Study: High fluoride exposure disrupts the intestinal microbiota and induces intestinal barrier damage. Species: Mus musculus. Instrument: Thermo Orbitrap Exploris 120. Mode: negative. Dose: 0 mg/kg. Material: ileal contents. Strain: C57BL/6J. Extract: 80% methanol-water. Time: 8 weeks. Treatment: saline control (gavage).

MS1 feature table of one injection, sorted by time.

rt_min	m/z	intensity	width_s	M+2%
0.53	802.8476	7.7e5	2	-
0.53	861.3364	7.7e5	2	-
0.53	746.3554	7.0e5	2	-
0.53	690.8661	6.8e5	2	-
0.53	552.4009	6.8e5	2	-
0.53	574.8864	6.1e5	1	-
0.53	679.8780	5.7e5	2	-
0.53	761.8347	5.0e5	2	-
0.53	975.3175	5.0e5	1	-
0.53	760.8328	5.0e5	2	-
0.53	810.8350	4.9e5	1	-
0.53	490.8990	4.8e5	1	-
0.53	973.8181	4.5e5	2	-
0.53	688.3663	4.5e5	2	-
0.53	715.8809	4.4e5	2	-
0.53	666.3812	4.4e5	2	-
0.53	946.8250	4.4e5	2	-
0.53	736.8690	4.0e5	2	-
0.54	418.8910	2.6e6	4	-
0.54	532.8733	2.3e6	2	40
0.54	602.8799	2.3e6	2	71
0.54	520.8912	1.1e6	3	-
0.54	689.8663	9.4e5	2	-
0.54	420.8878	8.5e5	3	40
0.54	618.8565	8.2e5	3	64
0.54	406.9087	7.9e5	3	-
0.54	762.8320	7.0e5	1	-
0.54	312.9023	6.3e5	3	-
0.54	648.8520	4.2e5	2	-
0.54	802.3469	4.1e5	1	-
0.54	753.8467	4.0e5	2	-
0.54	244.9635	2.8e6	3	27
0.54	714.9987	9.0e5	1	-
0.54	730.9748	8.0e5	1	-
0.54	646.8539	6.7e5	2	-
0.54	292.9288	5.3e5	3	-
0.54	314.8992	4.2e5	3	-
0.54	489.9022	3.9e5	3	-
0.55	488.0398	3.0e6	1	-
0.55	601.0186	2.9e6	1	-
